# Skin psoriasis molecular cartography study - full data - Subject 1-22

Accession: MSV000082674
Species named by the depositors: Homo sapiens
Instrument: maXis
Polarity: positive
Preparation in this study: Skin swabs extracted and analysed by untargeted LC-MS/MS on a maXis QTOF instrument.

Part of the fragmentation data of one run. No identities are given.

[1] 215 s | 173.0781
173.0779:100 114.0921:33 155.0343:29 150.0332:27 152.0610:25 101.0227:24 117.0692:20 111.0465:19

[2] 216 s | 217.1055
217.1062:100 105.0380:44 90.0544:37 145.0530:36 116.0005:33 101.0566:31 97.9906:26 173.0753:20

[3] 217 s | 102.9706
88.0220:100 97.0307:64 79.0166:53 91.0267:48

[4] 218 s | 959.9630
959.9660:100 283.1402:30 859.2754:25 797.1105:24 601.8519:23 256.1107:22 720.0862:21 513.1162:21 669.2706:20 854.0039:19 674.0827:19 957.9691:18 571.9279:16 758.9141:16 683.1920:14 693.8228:14 613.8352:14 958.0491:13 519.1862:12 888.1023:12 946.3264:11 924.6747:10 683.1505:5

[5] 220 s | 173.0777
173.0800:100 129.0526:56 81.0690:41 155.1085:25 167.9511:20 156.9684:19 97.0640:7 109.1067:6 131.9286:5

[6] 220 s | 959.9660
959.9669:100 957.9841:29 158.9622:26 778.7515:26 207.0643:23 572.1035:23 421.1513:20 829.0680:19 491.0102:18 612.6189:18 932.5433:18 435.9495:18 896.3734:16 632.9536:15 565.1398:14 593.9429:12 631.0595:11 536.8637:9 628.6049:9 628.5174:9

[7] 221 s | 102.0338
88.0230:100 97.0313:94 91.0304:63 97.1149:13 79.0183:12 98.1067:9

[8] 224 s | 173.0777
173.0786:100 118.9436:33 154.9896:17 159.9890:13

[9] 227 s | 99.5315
88.0240:100 90.5266:57 94.5132:45 91.0285:43 99.5296:41 94.6776:24

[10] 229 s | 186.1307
163.1156:100 186.1291:76 145.1091:50 147.0288:50 79.0219:48 114.9600:48 144.9966:39 123.0082:36 171.0621:34 181.1251:30 153.0824:16 125.0295:13 75.0509:6

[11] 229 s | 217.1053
217.1034:100 137.0906:39 89.0610:35 194.9963:34 183.1034:32 199.0199:32 165.0039:25 163.1070:22

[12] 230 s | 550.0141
526.9865:100 519.0021:44 115.9588:40 516.2682:40 181.0823:37 528.0106:35 117.9613:35 470.9818:34 510.7633:34 199.0900:33 250.9132:33 342.8542:31 205.0325:30 538.0019:30 337.1104:26 545.9528:26 259.9264:26 498.9890:24 530.8923:24 506.9605:23 340.8547:23 410.8969:23 414.0541:23 532.0059:21 522.9386:20 379.8029:20 321.9262:19 409.0453:19 525.9980:16 531.2405:15 258.9594:15 256.9638:14 531.5154:13 320.9211:13 365.0221:9 320.9603:5

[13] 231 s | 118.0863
118.0872:100 98.9869:11

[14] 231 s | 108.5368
99.0165:100 88.0228:96 89.9657:75 106.9228:56 90.9469:55 98.0102:51

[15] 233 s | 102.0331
88.0209:100 89.0384:70 91.0247:57 97.0247:39

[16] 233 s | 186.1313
181.1250:100 163.1124:75 127.1030:58 125.0316:52 164.1189:48 116.0024:47 121.0668:44 186.1321:44 117.9547:44 177.0203:44 163.0281:24 181.1544:15

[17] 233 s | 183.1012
159.9701:100 143.9945:90 141.9618:60 113.9589:51 89.0628:46 84.9575:42 165.0932:42 160.9761:41 100.0757:39 141.0972:38 100.9946:38 114.9557:34 155.0761:34 127.0873:32 161.9689:32 97.9649:30 156.1350:27 126.0027:24 166.0883:22 134.9713:15 123.0478:14 151.0916:12 173.0855:10

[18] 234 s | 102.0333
88.0223:100 97.0306:47 92.0460:40 95.9897:39 100.0280:36

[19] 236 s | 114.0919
114.0918:100 114.3172:5

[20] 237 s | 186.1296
163.1135:100 181.1304:63 99.0621:56 139.0762:52 100.0678:46 163.9663:46 143.9978:45 186.1280:45 174.0626:43 126.9911:41 145.1033:32 144.9990:30 125.9626:12 132.0771:8

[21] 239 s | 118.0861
118.0860:100 85.9278:6

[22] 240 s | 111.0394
88.0216:100 87.8755:99 96.0115:99 100.0352:99 97.0298:94 99.0119:90 91.0285:77 106.0264:73 92.8968:67 90.0110:65 87.0074:63

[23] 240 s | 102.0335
88.0235:100 79.0237:47 91.0266:29 100.0355:26 97.0270:24 96.9993:21 84.9576:18 100.0121:5

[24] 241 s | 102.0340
97.0274:100 88.0220:57 89.0254:50 84.9594:39

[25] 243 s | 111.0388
88.0256:100 99.0129:90 100.0327:77 87.0027:40 75.9613:38 96.0950:15 102.0282:9

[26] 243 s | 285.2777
173.1669:100 103.0771:87 263.0383:84 141.0998:81 192.9642:78 249.1437:78 147.0844:76 267.1222:76 181.0262:73 208.9539:55 152.0512:52 269.1379:51 232.9180:40 217.0776:34 185.8104:30

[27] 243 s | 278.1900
278.1935:100 97.9946:54 190.9948:50 238.9425:50 220.9108:45 257.0277:39 191.0854:38 238.1074:33 220.9462:32 233.1214:28 164.9172:24 225.0399:20 219.0797:11

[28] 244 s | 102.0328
88.0238:100 97.0291:44 79.0184:38 84.9602:37

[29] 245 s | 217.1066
217.1041:100 111.0423:49 87.0464:47 155.0739:46 125.0629:44 177.0841:44 200.0703:42 174.0890:38 181.0878:33 80.9456:26 179.0205:9

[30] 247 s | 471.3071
471.3111:100 371.2228:59 215.1400:46 413.3025:46 454.9766:43 281.1334:40 313.1943:40 403.0610:40 279.9447:39 162.0754:39 85.8744:34 405.1430:34 297.9572:34 426.9236:34 459.2779:34 149.9650:33 444.3076:32 371.1669:32 452.8123:32 210.0848:31 128.1092:30 469.4821:30 372.2477:28 453.2905:28 469.1978:28 282.0174:26 403.8636:25 366.7869:20 366.0715:19 456.1944:12 428.1814:12 459.1927:10 193.1327:8 371.4120:8

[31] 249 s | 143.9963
97.0366:100 88.0247:97 102.0322:89 100.0320:78 90.9792:75 103.0730:68 103.0508:67 84.9585:63 125.9916:62 121.1391:57

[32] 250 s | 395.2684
118.0870:100 253.9930:31 305.9644:30 119.0911:29 143.0951:27 220.9019:26 331.0789:25 140.1474:24 113.0645:24 357.0149:22 298.8672:21 175.0581:21 339.3079:20 201.1261:19 311.0132:18 223.0433:17 258.8956:17 378.8391:17 223.9170:16 327.2270:16 278.1895:14 377.3161:14 195.1075:14 133.0820:13 244.8385:11 332.2157:9

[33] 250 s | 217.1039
217.1033:100 201.1571:56 207.0587:51 117.0864:49 97.0973:48 101.0566:46 200.1687:39 90.9717:37 183.0970:34 80.9456:33

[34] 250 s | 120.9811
111.0381:100 97.0268:89 88.0220:76 84.9576:45 88.1143:20

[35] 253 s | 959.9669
959.9622:100 523.1849:43 857.0456:42 708.7107:40 862.3439:35 325.1987:34 590.9678:31 780.6398:28 881.9937:27 487.0982:26 563.7284:26 912.8289:26 405.1153:26 397.1721:25 520.0023:24 762.0339:24 894.5959:24 839.7212:24 763.6757:23 287.9238:22 715.7669:22 957.9974:22 321.9339:22 441.3293:22 792.0062:22 872.9427:21 889.8099:21 530.7649:19 338.9860:17 957.5391:17 502.7492:17 177.0074:10 641.2891:6 315.8280:4 324.7256:4

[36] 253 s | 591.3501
278.1903:100 233.1354:29 412.7331:19 386.4768:16 278.1450:15 327.2021:13 261.1075:11 358.8844:11 205.0983:11 516.8474:11 279.1988:10 551.0378:10 191.0801:9 278.7487:9 531.1772:9 143.9979:9 234.1455:9 528.1210:8 396.9503:7 263.0804:7 470.9265:7 493.8077:7 420.9356:6 265.3229:6 547.5946:5 283.8131:3 359.8152:3

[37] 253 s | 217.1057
217.1033:100 177.9874:42 156.0832:35 192.9754:28 215.1314:27

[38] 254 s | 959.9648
959.9658:100 958.0075:38 525.7662:27 265.0542:26 580.8627:25 461.2272:23 829.6129:23 956.6595:23 763.9008:21 707.7107:20 901.9780:20 824.5532:19 834.3779:18 914.9141:18 312.9939:17 696.2339:17 825.1812:17 703.7235:16 720.9084:16 809.0485:16 816.9216:15 578.9143:14 722.7831:13 135.8298:11 836.9639:11 439.2228:11 892.0052:10 586.8671:10 886.9894:10 561.1542:9 337.1365:3 380.9666:3

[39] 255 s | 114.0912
114.0906:100 95.0844:12

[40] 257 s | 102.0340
88.0251:100 99.9605:28 99.9843:15
